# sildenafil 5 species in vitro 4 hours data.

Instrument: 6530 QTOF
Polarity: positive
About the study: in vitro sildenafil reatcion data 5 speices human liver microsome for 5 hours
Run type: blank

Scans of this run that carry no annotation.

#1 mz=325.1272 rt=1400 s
107.0720 / 594
107.1105 / 69
111.0366 / 310
119.0974 / 78
123.1572 / 83
129.0718 / 117
138.9586 / 149
148.9283 / 216
148.9533 / 155
156.0991 / 449
202.9240 / 999
205.0847 / 219
230.1007 / 78
241.0936 / 68
275.1784 / 98
309.0366 / 69
312.8719 / 69
325.1252 / 81

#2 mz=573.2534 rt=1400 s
123.0472 / 22
124.9838 / 266
140.0631 / 47
219.1051 / 53
254.7564 / 24
272.1125 / 81
318.8674 / 46
325.1350 / 71
343.1382 / 177
343.4203 / 34
344.3418 / 37
373.7941 / 37
386.1788 / 48
425.1768 / 35
501.2305 / 167
502.2189 / 38
505.1111 / 28
573.2489 / 999

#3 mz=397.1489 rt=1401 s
105.0673 / 455
109.0968 / 224
111.0442 / 236
129.0757 / 386
134.0967 / 999
157.0947 / 320
157.1297 / 108
159.0831 / 530
170.1113 / 587
197.0996 / 233
202.8856 / 192
211.1360 / 212
218.9449 / 355
222.9049 / 423
222.9608 / 126
224.8818 / 564
273.8499 / 222
275.1529 / 330

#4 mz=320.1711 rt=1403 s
100.0464 / 999
100.9868 / 355
114.9686 / 308
125.0585 / 391
126.9923 / 266
128.9606 / 165
140.9119 / 747
144.9095 / 411
144.9360 / 331
152.9066 / 194
153.9585 / 192
158.9076 / 152
177.1016 / 317
182.9151 / 832
184.8924 / 228
184.9169 / 151
192.0992 / 315
202.9148 / 568

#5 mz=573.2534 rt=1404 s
136.0590 / 54
252.2636 / 19
253.1067 / 59
271.1282 / 37
285.1230 / 90
289.1207 / 52
295.1668 / 40
305.9106 / 36
334.8222 / 35
335.0364 / 22
339.1253 / 27
343.1331 / 380
344.1409 / 16
397.1230 / 21
426.3328 / 20
501.2383 / 118
502.2357 / 66
573.2495 / 999

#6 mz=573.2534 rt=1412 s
112.0755 / 18
123.0452 / 20
151.1147 / 46
187.1153 / 38
245.1471 / 42
271.1223 / 51
272.1202 / 26
325.1284 / 41
343.1379 / 248
344.1482 / 65
345.1333 / 22
365.1786 / 27
485.1708 / 29
486.2020 / 18
501.2280 / 66
502.2308 / 62
503.4659 / 17
573.2547 / 999

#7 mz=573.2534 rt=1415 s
152.0391 / 35
172.1062 / 25
183.0710 / 19
249.1052 / 21
271.1184 / 49
324.7604 / 21
328.7930 / 55
343.1323 / 306
343.9905 / 17
344.1437 / 79
430.2118 / 28
485.2145 / 27
501.2327 / 152
502.2249 / 75
502.3116 / 23
503.2444 / 32
503.5386 / 21
573.2538 / 999

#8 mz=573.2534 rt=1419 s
202.9444 / 35
343.1388 / 348
344.1398 / 26
485.2052 / 15
501.2346 / 137
502.2472 / 21
503.2469 / 16
573.2531 / 999

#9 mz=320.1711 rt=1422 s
100.0475 / 999
114.8627 / 79
125.0557 / 253
125.1187 / 100
153.0513 / 392
153.8971 / 720
153.9550 / 84
156.9047 / 211
175.1642 / 186
177.9815 / 718
178.0397 / 127
182.1761 / 535
196.9570 / 188
197.8454 / 665
235.8866 / 101
283.8878 / 72
286.3477 / 79
313.6926 / 85

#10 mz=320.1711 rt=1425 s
100.0466 / 999
101.0511 / 408
124.9541 / 217
125.0574 / 421
137.9642 / 186
137.9898 / 75
141.0473 / 74
141.0950 / 75
142.9123 / 486
173.9886 / 197
202.9015 / 364
203.1511 / 169
203.7750 / 106
208.1217 / 241
214.0324 / 167
214.8468 / 246
218.0135 / 97
223.0020 / 299

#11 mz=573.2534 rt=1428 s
209.0725 / 19
253.1042 / 22
269.1530 / 21
271.1068 / 37
272.1270 / 15
343.1382 / 367
344.1389 / 75
459.1947 / 19
485.1876 / 27
501.1602 / 23
501.2332 / 63
502.2361 / 56
573.2523 / 999

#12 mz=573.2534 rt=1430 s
271.1157 / 100
272.1107 / 18
343.1374 / 448
344.1492 / 98
345.1517 / 22
446.1805 / 19
501.2310 / 169
502.2222 / 30
503.2355 / 23
573.2545 / 999

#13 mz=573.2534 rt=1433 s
175.1190 / 27
196.0776 / 24
271.1166 / 66
343.1387 / 397
344.1432 / 61
486.1935 / 35
501.2353 / 187
502.2298 / 29
503.2337 / 29
573.2542 / 999

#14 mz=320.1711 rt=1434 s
100.0490 / 999
104.9614 / 105
127.9525 / 69
136.9191 / 226
140.9592 / 155
152.0572 / 190
157.0052 / 161
158.8873 / 95
164.1142 / 422
164.1878 / 54
170.2174 / 62
172.8588 / 213
202.9081 / 138
202.9420 / 156
203.2027 / 104
213.0488 / 427
230.8055 / 61
241.1024 / 181

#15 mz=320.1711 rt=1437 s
100.0484 / 999
100.1101 / 61
105.0721 / 105
107.0835 / 339
109.0714 / 86
111.0308 / 856
113.0787 / 54
127.0397 / 252
139.0503 / 298
142.0832 / 61
145.0601 / 285
155.8558 / 55
157.9520 / 303
161.0615 / 55
198.9401 / 267
229.9561 / 115
232.1773 / 56
251.0412 / 70

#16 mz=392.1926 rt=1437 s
100.0453 / 999
100.0899 / 92
108.9378 / 59
136.9259 / 92
138.9641 / 112
184.0888 / 386
195.1154 / 89
200.0709 / 113
202.9089 / 431
204.0696 / 204
232.8538 / 79
258.8363 / 323
258.8777 / 189
268.2550 / 280
274.7891 / 56
303.7812 / 227
336.0273 / 55
351.1257 / 79

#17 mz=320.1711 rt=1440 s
100.0459 / 999
101.0417 / 178
110.9876 / 395
112.0181 / 306
121.0842 / 281
123.0658 / 69
140.9456 / 395
140.9927 / 69
141.0269 / 59
142.0850 / 114
154.8986 / 51
158.0647 / 60
170.0998 / 424
178.9944 / 309
198.9431 / 91
202.9058 / 162
229.9974 / 70
268.8973 / 73

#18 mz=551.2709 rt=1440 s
100.0489 / 999
129.1006 / 100
132.8747 / 55
133.0856 / 243
140.0641 / 216
146.9756 / 144
161.1231 / 239
162.1807 / 54
214.9216 / 190
271.3128 / 49
283.2997 / 46
301.7434 / 46
349.9940 / 381
365.8654 / 171
367.9491 / 46
394.2489 / 66
405.7624 / 617
446.8560 / 47

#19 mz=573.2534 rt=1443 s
101.0477 / 15
156.0389 / 25
227.0873 / 22
253.1049 / 55
271.1153 / 50
302.1332 / 14
325.1177 / 22
343.1363 / 312
344.1429 / 75
344.6677 / 13
351.2089 / 14
475.2057 / 27
485.1935 / 16
486.2090 / 14
501.2319 / 226
502.2310 / 27
573.2534 / 999

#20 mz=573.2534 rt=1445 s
140.0705 / 26
165.0928 / 17
253.1059 / 36
271.1159 / 78
289.1216 / 12
325.1295 / 17
341.1961 / 19
343.1363 / 274
344.1363 / 107
501.2290 / 110
502.2337 / 31
503.2342 / 22
573.2531 / 999

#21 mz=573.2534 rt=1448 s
140.0607 / 17
143.0709 / 14
271.1125 / 104
343.1344 / 315
344.1404 / 63
501.2263 / 62
502.2340 / 71
503.2328 / 17
573.2521 / 999

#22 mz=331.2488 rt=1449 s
103.0518 / 320
105.0679 / 526
107.0852 / 999
109.0592 / 292
109.0926 / 395
113.0951 / 488
119.0862 / 824
121.0950 / 342
123.0852 / 254
131.0869 / 543
135.1121 / 239
140.9111 / 324
147.0748 / 505
150.9548 / 284
165.1150 / 330
170.1112 / 370
213.8649 / 500
222.8903 / 607

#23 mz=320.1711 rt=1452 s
100.0481 / 999
109.1024 / 293
113.0931 / 147
114.9460 / 171
117.0286 / 64
125.0593 / 435
128.9462 / 128
132.0894 / 75
132.1138 / 61
133.0630 / 42
164.9212 / 199
169.0977 / 210
184.8977 / 61
244.8893 / 66

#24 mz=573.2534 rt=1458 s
255.1116 / 16
271.1124 / 47
272.1173 / 38
343.1360 / 390
344.1450 / 82
345.1598 / 18
413.1810 / 16
414.1806 / 19
429.2068 / 26
485.2025 / 45
501.2263 / 235
501.3696 / 16
502.2322 / 35
573.2533 / 999

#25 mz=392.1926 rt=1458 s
100.0618 / 298
101.0148 / 347
136.0696 / 250
149.0012 / 166
163.9309 / 237
169.0194 / 733
184.9163 / 999
204.9442 / 421
214.8586 / 782
216.8922 / 183
225.0134 / 371
225.0561 / 130
227.1414 / 123
242.9161 / 674
276.1745 / 159
297.1831 / 179
328.6700 / 105
381.7922 / 107

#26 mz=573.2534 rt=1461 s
103.0375 / 18
223.0923 / 11
253.1108 / 13
270.0797 / 39
271.1157 / 32
305.0986 / 13
325.1129 / 12
343.1381 / 259
344.1373 / 112
378.3513 / 11
429.1929 / 14
454.7420 / 15
485.2023 / 20
501.2289 / 164
502.2278 / 39
529.2189 / 13
573.2538 / 999

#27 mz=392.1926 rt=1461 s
124.0521 / 190
136.0703 / 154
144.0960 / 926
144.1722 / 140
191.8408 / 156
195.0570 / 999
198.0145 / 431
214.8566 / 641
216.8725 / 124
253.1354 / 326
256.8170 / 123
280.8869 / 584
284.1114 / 190
287.8025 / 824
302.0540 / 690
332.6674 / 122
365.2309 / 137
383.1017 / 121

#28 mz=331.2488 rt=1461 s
101.1121 / 173
105.0710 / 999
107.0795 / 114
108.0839 / 608
117.0758 / 173
119.0299 / 382
119.0870 / 670
120.9973 / 70
126.9711 / 225
131.0855 / 174
135.0761 / 497
137.0273 / 98
141.0731 / 226
145.9420 / 97
154.0896 / 121
156.8887 / 398
158.1019 / 87
202.8511 / 190

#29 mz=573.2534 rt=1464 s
100.0421 / 23
253.1078 / 47
271.1163 / 30
312.8984 / 14
325.1214 / 36
343.1385 / 308
344.1444 / 76
348.9754 / 17
377.3703 / 17
473.2189 / 19
485.1916 / 20
486.2112 / 53
501.2363 / 127
502.2392 / 78
573.2566 / 999

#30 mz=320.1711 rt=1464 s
100.0480 / 999
108.9572 / 65
123.0863 / 365
142.9097 / 424
142.9774 / 62
143.0423 / 116
145.0179 / 80
158.8959 / 195
181.9657 / 418
184.1227 / 84
188.9149 / 572
198.9319 / 80
200.9285 / 544
202.2235 / 107
202.9092 / 434
220.2511 / 132
227.2151 / 54
228.1260 / 89

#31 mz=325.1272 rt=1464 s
109.9407 / 56
119.0132 / 244
134.9611 / 111
155.0895 / 75
172.9271 / 323
178.0747 / 233
188.9284 / 239
199.0344 / 272
202.9056 / 999
216.1060 / 147
227.9487 / 123
233.0897 / 92
239.3006 / 57
251.0676 / 269
251.1132 / 83
274.8577 / 148
293.9534 / 60
319.2017 / 65

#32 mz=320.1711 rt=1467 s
100.0500 / 999
102.8778 / 70
118.9194 / 140
125.0561 / 783
125.1326 / 81
144.9699 / 69
202.9065 / 278
202.9515 / 92
211.1117 / 401
211.1512 / 110
214.8596 / 168
220.9135 / 284
230.1075 / 209
232.1599 / 246
232.2148 / 110
239.9211 / 69
252.1593 / 177
266.1374 / 78

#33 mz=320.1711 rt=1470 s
100.0508 / 999
101.0517 / 82
105.0641 / 63
156.8895 / 213
171.9513 / 101
174.0992 / 111
180.9080 / 46
197.0482 / 61
202.9064 / 70
244.8771 / 186

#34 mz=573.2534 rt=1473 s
100.0484 / 21
113.0573 / 16
115.0736 / 30
253.0906 / 13
271.1137 / 32
272.1219 / 27
343.1366 / 307
344.1370 / 48
413.1760 / 28
458.1921 / 21
486.2281 / 15
501.2316 / 215
502.2279 / 63
504.6716 / 16
530.2304 / 19
573.2530 / 999

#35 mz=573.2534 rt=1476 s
198.0846 / 13
253.1082 / 15
271.1076 / 22
277.1373 / 26
289.1231 / 19
332.1281 / 21
343.1347 / 263
344.1369 / 96
457.2173 / 11
475.2070 / 19
501.2328 / 84
502.2244 / 25
503.2349 / 22
573.2532 / 999

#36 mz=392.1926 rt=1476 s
100.0462 / 289
102.0444 / 130
106.0978 / 49
136.0612 / 268
165.0600 / 50
173.0474 / 667
176.9930 / 82
190.8707 / 172
205.0737 / 76
218.9703 / 130
221.0538 / 117
228.2864 / 59
229.1127 / 171
231.0583 / 999
243.9361 / 90
286.7983 / 65
294.8718 / 57
347.2216 / 51

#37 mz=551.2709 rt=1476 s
100.0459 / 999
100.0993 / 141
100.1252 / 284
121.0637 / 353
129.0950 / 149
131.0891 / 122
136.0595 / 530
227.0628 / 427
237.1701 / 214
322.8132 / 139
325.1738 / 100
365.1802 / 263
365.2455 / 130
373.1491 / 129
375.1475 / 146
392.4147 / 175
431.0930 / 311
511.3383 / 125

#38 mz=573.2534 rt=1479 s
253.1047 / 18
271.1154 / 47
343.1392 / 430
344.1437 / 47
413.1786 / 18
485.2071 / 35
501.2338 / 135
502.2332 / 23
573.2505 / 999

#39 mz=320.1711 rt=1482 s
100.0468 / 999
102.9131 / 273
112.9848 / 394
115.0190 / 183
129.0260 / 220
132.9168 / 439
132.9580 / 138
136.9239 / 466
140.9605 / 801
144.9158 / 237
174.9239 / 224
174.9783 / 360
175.0775 / 313
177.2242 / 129
184.8870 / 880
202.9064 / 509
203.0965 / 147
220.9201 / 224

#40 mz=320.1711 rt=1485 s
100.0478 / 999
100.1169 / 63
105.0720 / 60
111.0082 / 371
118.9867 / 85
129.0708 / 105
132.9150 / 116
144.0285 / 122
144.9142 / 79
144.9423 / 48
147.1094 / 120
164.1119 / 137
202.0285 / 200
202.8949 / 252
216.9090 / 54
234.9262 / 155
238.1261 / 90
273.2720 / 43

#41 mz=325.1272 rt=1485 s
105.0690 / 180
115.0513 / 205
115.0916 / 68
117.0045 / 98
128.8686 / 192
133.1774 / 75
145.0666 / 172
164.0244 / 74
164.8722 / 233
176.9104 / 191
178.9000 / 156
178.9539 / 132
181.9196 / 280
202.9088 / 999
211.1783 / 59
220.8628 / 66
220.9179 / 167
310.1433 / 82

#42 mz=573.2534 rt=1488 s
211.0258 / 12
253.0889 / 63
271.1088 / 41
325.1484 / 11
343.1372 / 261
344.1455 / 62
344.3497 / 12
413.1635 / 17
414.1855 / 19
501.2301 / 155
502.2423 / 61
502.4022 / 13
503.2525 / 13
573.2543 / 999

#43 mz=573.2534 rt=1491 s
181.0836 / 23
182.0481 / 24
209.0803 / 13
243.1398 / 14
253.1010 / 38
267.1151 / 19
271.1350 / 26
289.1281 / 11
343.1389 / 245
344.1390 / 54
345.1412 / 40
397.2037 / 13
413.1597 / 11
485.1919 / 34
501.2341 / 137
502.2426 / 39
503.2301 / 14
573.2537 / 999

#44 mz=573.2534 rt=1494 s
206.0578 / 13
253.1039 / 47
271.1188 / 37
289.1323 / 38
341.1006 / 14
343.1364 / 278
344.1288 / 15
345.1469 / 30
485.2076 / 30
501.2303 / 131
502.2360 / 41
503.2321 / 12
573.2531 / 999

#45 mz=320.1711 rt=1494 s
100.0495 / 863
101.0530 / 323
109.1110 / 388
125.0549 / 726
125.1192 / 78
128.8613 / 235
132.9550 / 257
145.9912 / 108
150.8315 / 166
152.9116 / 80
168.8957 / 138
174.9868 / 268
176.8376 / 304
184.8884 / 999
188.9099 / 249
189.8847 / 177
202.9108 / 73
286.9632 / 69

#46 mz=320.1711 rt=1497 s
100.0470 / 999
100.1271 / 99
107.0847 / 456
124.9030 / 206
125.0533 / 69
126.0598 / 663
126.1336 / 99
130.9336 / 125
161.0486 / 218
170.0490 / 119
184.9353 / 73
188.9075 / 311
202.9139 / 481
203.1774 / 74
227.9012 / 49
244.8955 / 98
254.8935 / 122
256.8304 / 262

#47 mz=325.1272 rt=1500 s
105.0730 / 999
109.0659 / 180
112.9726 / 121
124.0273 / 530
140.9545 / 652
165.0758 / 234
194.8996 / 85
196.9010 / 132
202.9023 / 829
203.9139 / 396
213.1627 / 202
223.8943 / 473
233.8903 / 307
234.0871 / 54
237.8145 / 86
261.1832 / 54
262.8531 / 265
262.9638 / 99

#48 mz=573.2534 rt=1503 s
245.0927 / 23
253.1104 / 11
254.0985 / 13
271.1136 / 38
325.1263 / 28
343.1382 / 245
343.2965 / 14
344.1368 / 119
429.2165 / 21
456.7736 / 11
485.2002 / 16
501.2303 / 185
502.2295 / 51
503.2504 / 20
530.2198 / 10
573.2523 / 999

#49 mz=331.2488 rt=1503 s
105.0709 / 999
107.0821 / 424
113.0578 / 142
117.0739 / 258
119.0889 / 260
121.0975 / 672
122.1040 / 241
123.0854 / 236
124.8733 / 143
125.0963 / 141
128.0623 / 152
131.0860 / 490
134.8957 / 139
140.9072 / 345
143.0847 / 434
149.1298 / 443
157.1022 / 152
260.9185 / 214

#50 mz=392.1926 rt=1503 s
100.0520 / 267
104.9744 / 325
107.0817 / 100
125.0684 / 494
140.0661 / 169
149.0935 / 368
149.1555 / 77
171.0347 / 470
187.0206 / 999
187.1933 / 73
200.0517 / 102
200.9410 / 211
209.1246 / 757
258.9052 / 202
263.7632 / 124
319.1234 / 158
319.8669 / 63
359.9477 / 115

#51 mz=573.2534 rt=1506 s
115.0752 / 27
271.1202 / 64
302.1147 / 14
325.1379 / 21
327.1449 / 17
341.1061 / 14
342.1310 / 13
343.1351 / 282
343.9064 / 16
344.1378 / 72
344.9855 / 12
431.2118 / 14
485.2025 / 20
486.2020 / 15
501.2343 / 99
501.3166 / 13
502.2440 / 23
573.2537 / 999

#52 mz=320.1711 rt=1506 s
100.0387 / 231
100.0768 / 104
101.0587 / 999
107.0873 / 420
125.0803 / 520
142.0738 / 210
150.9838 / 154
161.0987 / 499
172.8654 / 419
176.9285 / 156
185.0863 / 193
189.0460 / 95
202.9073 / 761
224.1158 / 95
237.0544 / 421
248.0745 / 163
250.7415 / 147
256.8405 / 244

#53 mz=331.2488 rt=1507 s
104.0630 / 395
105.0690 / 929
107.0857 / 999
111.0798 / 415
113.8824 / 343
115.0725 / 225
118.0768 / 337
119.0865 / 803
121.0988 / 419
123.0805 / 894
129.0697 / 747
130.0805 / 326
131.9199 / 321
143.1184 / 356
145.1044 / 219
168.8789 / 246
171.1174 / 323
214.8538 / 223

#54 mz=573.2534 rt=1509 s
171.1121 / 41
271.1109 / 42
325.1257 / 21
343.1334 / 254
344.1417 / 20
344.1782 / 12
345.1303 / 26
353.0939 / 19
457.2190 / 16
458.1984 / 16
462.5544 / 12
475.2117 / 32
486.1838 / 21
501.2353 / 168
501.5697 / 10
502.2301 / 35
573.2517 / 999

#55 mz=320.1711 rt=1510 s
100.0476 / 999
107.0032 / 40
108.9839 / 151
125.0564 / 331
133.0660 / 168
140.9522 / 58
194.0614 / 71
202.9110 / 140
216.1756 / 85
220.9114 / 129
220.9549 / 71
229.0434 / 71
242.1085 / 220
242.1809 / 40
256.1377 / 78
263.0522 / 75
293.0853 / 52
304.1285 / 208

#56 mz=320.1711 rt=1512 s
100.0446 / 999
101.0288 / 59
107.9888 / 168
125.0723 / 54
137.9610 / 143
144.9231 / 140
147.0126 / 49
150.9936 / 116
155.9664 / 193
161.0455 / 133
188.9043 / 75
189.0778 / 58
202.9084 / 110
206.8448 / 167
219.0212 / 162
219.0627 / 127
219.1015 / 89
257.1878 / 98

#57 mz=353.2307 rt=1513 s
141.0621 / 282
144.0808 / 344
153.0415 / 311
161.0983 / 166
163.0255 / 149
171.0600 / 165
179.0664 / 249
183.0899 / 180
193.0757 / 156
202.9303 / 205
205.0820 / 523
207.0907 / 999
220.9120 / 516
233.1125 / 249
236.8894 / 140
260.1481 / 148
275.1315 / 311
299.1674 / 148

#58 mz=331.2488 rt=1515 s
105.0700 / 999
107.0860 / 499
109.0668 / 142
109.1030 / 112
110.0672 / 183
113.0596 / 138
117.0700 / 127
119.0851 / 224
121.1008 / 581
122.1052 / 183
130.0774 / 138
131.0855 / 335
133.1018 / 211
135.1145 / 258
145.1025 / 327
159.1120 / 288
169.0838 / 155
171.1188 / 115

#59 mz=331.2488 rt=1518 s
105.0690 / 999
106.0701 / 267
107.0511 / 111
107.0858 / 677
109.0630 / 113
109.1031 / 156
111.0756 / 206
115.0536 / 126
119.0862 / 503
121.1030 / 343
131.0837 / 243
133.0977 / 215
136.1158 / 113
142.0783 / 136
142.9398 / 152
147.1080 / 270
158.0962 / 121
239.0601 / 106

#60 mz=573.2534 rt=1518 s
140.0695 / 21
210.0857 / 17
245.0993 / 18
325.1272 / 53
337.1487 / 14
343.0338 / 10
343.1369 / 247
343.9539 / 10
344.1334 / 42
345.1529 / 14
457.1993 / 36
485.1985 / 11
501.2326 / 137
502.2195 / 15
503.2310 / 41
573.2509 / 999
